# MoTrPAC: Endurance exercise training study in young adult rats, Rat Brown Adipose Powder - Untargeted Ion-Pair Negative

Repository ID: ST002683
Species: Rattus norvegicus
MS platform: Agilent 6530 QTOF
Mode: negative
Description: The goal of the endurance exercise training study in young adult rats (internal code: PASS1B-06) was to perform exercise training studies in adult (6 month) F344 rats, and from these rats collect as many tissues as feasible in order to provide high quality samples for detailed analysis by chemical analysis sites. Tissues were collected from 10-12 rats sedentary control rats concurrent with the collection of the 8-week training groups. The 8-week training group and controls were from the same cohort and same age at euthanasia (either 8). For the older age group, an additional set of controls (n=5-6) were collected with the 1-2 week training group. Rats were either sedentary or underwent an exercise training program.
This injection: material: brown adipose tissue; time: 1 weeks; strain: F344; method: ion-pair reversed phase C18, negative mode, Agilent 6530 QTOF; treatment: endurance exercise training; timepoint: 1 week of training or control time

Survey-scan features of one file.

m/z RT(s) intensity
1115.292 334 3.8e3
405.974 334 3.6e3
651.069 334 3.4e3
578.189 334 3.4e3
624.984 334 3.1e3
470.982 334 3.1e3
604.998 334 2.8e3
241.082 334 2.6e3
896.022 334 2.5e3
414.037 334 2.4e3
667.036 334 2.4e3
427.962 334 2.4e3
544.967 334 2.4e3
431.029 335 8.3e3
560.178 335 6.8e3
102.976 335 5.5e3
473.002 335 5.0e3
422.931 335 4.9e3
481.958 335 4.2e3
576.173 335 3.5e3
355.961 335 2.9e3
362.292 335 2.7e3
433.177 336 5.4e3
558.163 336 5.1e3
391.166 336 3.2e3
214.988 336 2.5e3
232.976 337 7.5e3
263.993 337 3.9e3
485.031 337 3.0e3
517.973 337 3.0e3
363.920 337 2.7e3
201.957 338 3.1e3
469.036 338 2.8e3
288.950 339 4.4e3
479.915 339 3.7e3
239.035 339 3.5e3
115.921 340 6.1e3
103.921 340 3.3e3
345.962 340 3.0e3
377.990 340 2.7e3
452.954 340 2.5e3
449.974 341 1.2e4
363.974 341 1.1e4
303.952 341 9.1e3
399.939 341 7.2e3
402.945 341 5.1e3
481.946 341 5.1e3
342.925 341 4.9e3
499.951 341 4.6e3
317.968 341 4.6e3
424.927 341 4.1e3
202.929 341 3.7e3
286.950 341 3.1e3
352.980 341 3.0e3
575.937 341 2.9e3
1165.353 341 2.9e3
518.888 341 2.6e3
528.184 341 2.5e3
595.938 342 1.0e4
369.008 342 8.6e3
384.973 342 5.8e3
330.999 342 5.1e3
593.947 342 5.0e3
85.030 342 3.6e3
290.946 342 3.2e3
677.940 342 3.1e3
255.011 342 2.7e3
431.961 342 2.5e3
496.026 343 1.1e4
132.924 343 1.0e4
111.009 343 7.3e3
175.024 343 6.9e3
308.988 343 6.4e3
365.036 343 6.1e3
689.017 343 6.1e3
57.035 343 5.8e3
135.029 343 5.5e3
525.043 343 5.3e3
312.095 343 4.0e3
181.012 343 3.9e3
444.992 343 3.8e3
251.017 343 3.8e3
669.016 343 3.6e3
451.010 343 3.6e3
270.977 343 3.4e3
115.004 343 2.7e3
526.997 343 2.6e3
189.004 343 2.4e3
380.030 344 9.2e3
145.014 344 6.3e3
399.028 344 5.6e3
521.045 344 4.9e3
589.106 344 4.8e3
124.008 344 4.7e3
445.978 344 4.5e3
366.017 344 4.0e3
575.020 344 3.6e3
413.002 344 3.3e3
370.954 344 3.1e3
517.961 344 3.0e3
397.032 344 3.0e3
523.030 344 2.7e3
516.006 344 2.7e3
273.943 344 2.4e3
382.030 345 1.0e4
302.066 345 5.5e3
475.009 345 5.2e3
593.032 345 4.7e3
100.934 345 4.7e3
349.014 345 3.8e3
462.032 345 2.9e3
234.981 345 2.8e3
337.015 345 2.5e3
471.105 346 3.7e3
554.983 346 2.7e3
597.032 346 2.5e3
323.959 346 2.4e3
464.030 346 2.4e3
343.092 348 2.5e3
130.945 350 1.1e4
365.920 350 5.1e3
236.972 350 3.5e3
234.977 351 8.7e3
119.036 351 4.4e3
211.960 351 2.4e3
102.977 352 6.0e3
321.963 352 2.7e3
500.126 353 2.7e3
491.095 354 1.3e4
308.100 354 1.1e4
447.960 354 8.8e3
554.151 354 7.6e3
437.072 354 5.8e3
591.179 354 3.7e3
228.946 354 3.3e3
455.082 354 3.1e3
87.010 355 1.2e4
343.022 355 1.1e4
787.841 355 9.8e3
759.726 355 6.5e3
185.014 355 6.2e3
857.703 355 6.2e3
406.077 355 6.2e3
401.059 355 6.1e3
560.957 355 4.9e3
462.980 355 4.6e3
419.069 355 4.3e3
163.026 355 4.1e3
57.036 355 3.9e3
383.048 355 3.6e3
674.899 355 3.3e3
253.051 355 3.2e3
772.876 355 2.9e3
296.009 355 2.8e3
582.069 356 1.3e4
888.632 356 9.6e3
316.036 356 8.6e3
680.046 356 7.4e3
790.656 356 5.4e3
737.744 356 4.6e3
285.023 356 3.6e3
288.998 356 3.5e3
396.002 356 2.8e3
307.009 356 2.7e3
314.021 356 2.4e3
488.878 357 1.3e4
586.855 357 7.4e3
716.140 357 4.8e3
684.833 357 2.9e3
608.838 357 2.5e3
196.951 357 2.5e3
722.780 357 2.4e3
80.966 357 2.4e3
618.162 358 6.7e3
510.860 358 6.5e3
101.025 358 4.8e3
642.774 358 3.2e3
546.794 358 2.5e3
842.737 359 1.2e4
446.821 359 9.1e3
428.849 359 9.1e3
728.795 359 7.6e3
762.733 359 6.2e3
544.798 359 6.0e3
198.919 359 5.4e3
664.755 359 4.6e3
860.711 359 4.5e3
448.817 359 3.7e3
836.099 359 3.5e3
980.667 359 3.2e3
319.828 359 3.2e3
320.826 359 2.9e3
330.873 359 2.7e3
940.712 359 2.7e3
826.771 359 2.6e3
566.780 359 2.6e3
321.828 359 2.5e3
324.829 359 2.5e3
434.864 360 9.4e3
646.783 360 8.6e3
322.827 360 5.2e3
848.753 360 4.4e3
882.691 360 3.6e3
316.829 360 3.6e3
956.677 360 3.3e3
800.004 360 3.3e3
946.729 360 2.7e3
318.826 360 2.6e3
420.804 360 2.5e3
764.731 360 2.4e3
388.066 361 7.5e3
290.088 361 5.8e3
962.696 361 4.1e3
611.144 361 3.8e3
750.776 362 6.9e3
652.800 362 6.5e3
864.719 362 6.5e3
766.743 362 4.2e3
456.011 363 1.1e4
132.900 363 9.5e3
137.892 363 7.6e3
99.926 363 5.2e3
336.887 363 4.5e3
955.972 365 1.2e4
957.970 365 4.5e3
153.868 365 4.3e3
548.808 365 3.1e3
399.948 366 1.2e4
155.866 366 4.0e3
272.794 366 2.5e3
401.946 367 7.5e3
70.947 370 1.2e4
402.947 370 2.7e3
72.943 371 9.8e3
400.950 371 3.4e3
356.099 371 2.8e3
436.943 372 3.6e3
485.101 372 3.3e3
574.933 372 2.6e3
378.981 373 9.6e3
476.958 373 5.8e3
660.993 373 5.0e3
758.971 373 4.1e3
736.987 374 5.1e3
1019.000 374 3.1e3
752.955 374 2.8e3
956.974 375 3.3e3
592.976 376 4.8e3
1077.060 377 1.3e4
78.960 377 1.1e4
199.002 377 8.8e3
899.040 377 7.1e3
1175.035 377 6.0e3
1181.054 377 6.0e3
525.072 377 4.9e3
1191.107 377 3.9e3
1197.017 377 3.7e3
138.980 377 3.6e3
598.993 377 3.1e3
1012.982 377 3.1e3
1180.117 377 3.0e3
1095.031 377 3.0e3
1191.609 377 2.5e3
612.945 377 2.4e3
823.045 378 1.3e4
921.022 378 9.4e3
341.025 378 8.8e3
915.005 378 8.7e3
316.981 378 7.9e3
557.003 378 5.7e3
654.977 378 5.6e3
936.988 378 4.9e3
281.004 378 4.8e3
1099.042 378 4.3e3
217.003 378 4.2e3
160.962 378 4.0e3
640.014 378 3.4e3
835.000 378 3.0e3
1105.058 378 2.8e3
59.015 378 2.7e3
204.965 379 2.8e3
647.031 380 3.8e3
308.038 381 2.5e3
1010.027 383 8.9e3
128.035 386 7.8e3
406.317 386 3.8e3
419.048 387 8.3e3
313.051 387 7.0e3
477.033 387 5.1e3
325.007 387 3.8e3
277.024 388 9.3e3
483.049 388 7.4e3
389.037 388 5.8e3
346.990 388 5.0e3
437.021 388 2.4e3
247.013 389 9.0e3
426.994 389 5.1e3
428.994 389 3.8e3
453.038 389 2.6e3
204.965 390 7.1e3
359.026 390 6.1e3
111.020 390 5.1e3
314.980 390 4.9e3
411.020 390 4.5e3
336.963 390 3.4e3
324.088 390 3.2e3
320.996 390 3.1e3
441.029 390 2.6e3
288.963 390 2.4e3
329.016 391 7.1e3
287.052 391 7.1e3
171.028 391 6.2e3
392.964 391 3.6e3
206.960 391 3.6e3
328.938 391 3.3e3
312.969 391 3.1e3
208.983 391 2.7e3
322.114 391 2.6e3
305.022 391 2.6e3
447.022 391 2.5e3
464.933 391 2.5e3
446.954 391 2.4e3
229.012 392 9.0e3
299.006 392 8.7e3
59.014 392 7.9e3
141.017 392 7.6e3
398.981 392 4.7e3
286.969 392 4.6e3
306.951 392 4.3e3
340.994 392 3.4e3
264.903 392 2.9e3
463.012 392 2.6e3
284.971 392 2.5e3
418.964 392 2.4e3
234.976 393 1.2e4
388.956 393 4.3e3
311.014 393 4.2e3
374.991 393 4.1e3
368.971 393 3.1e3
436.943 393 3.0e3
242.964 393 2.5e3
316.980 394 1.0e4
511.024 394 4.6e3
387.009 394 4.4e3
236.948 394 4.2e3
393.017 394 4.1e3
490.994 394 3.7e3
401.045 394 3.4e3
499.015 394 3.3e3
408.991 394 3.1e3
520.996 394 2.9e3
475.024 394 2.6e3
593.027 394 2.5e3
272.975 394 2.4e3
571.044 395 6.6e3
276.941 395 6.5e3
282.957 395 4.6e3
669.015 395 4.1e3
469.006 395 4.1e3
266.959 395 3.9e3
412.947 395 3.6e3
555.084 395 3.6e3
160.962 395 3.4e3
506.963 395 3.1e3
220.983 395 3.0e3
262.994 395 2.9e3
484.979 395 2.6e3
454.967 395 2.5e3
281.004 396 1.3e4
563.018 396 1.1e4
1083.075 396 1.1e4
807.082 396 7.8e3
557.004 396 6.7e3
1061.092 396 6.4e3
438.995 396 6.2e3
817.030 396 5.4e3
363.012 396 5.2e3
654.976 396 4.8e3
831.073 396 4.8e3
936.990 396 4.5e3
194.939 396 4.5e3
579.073 396 4.1e3
250.993 396 3.9e3
400.968 396 3.6e3
1040.982 396 3.2e3
385.000 396 3.0e3
958.973 396 2.9e3
574.974 396 2.8e3
915.007 396 2.8e3
578.987 396 2.7e3
653.047 396 2.6e3
682.973 396 2.5e3
1099.041 396 2.5e3
377.056 396 2.4e3
639.010 397 1.2e4
547.054 397 1.2e4
921.023 397 1.1e4
660.993 397 1.0e4
200.954 397 7.6e3
943.004 397 7.5e3
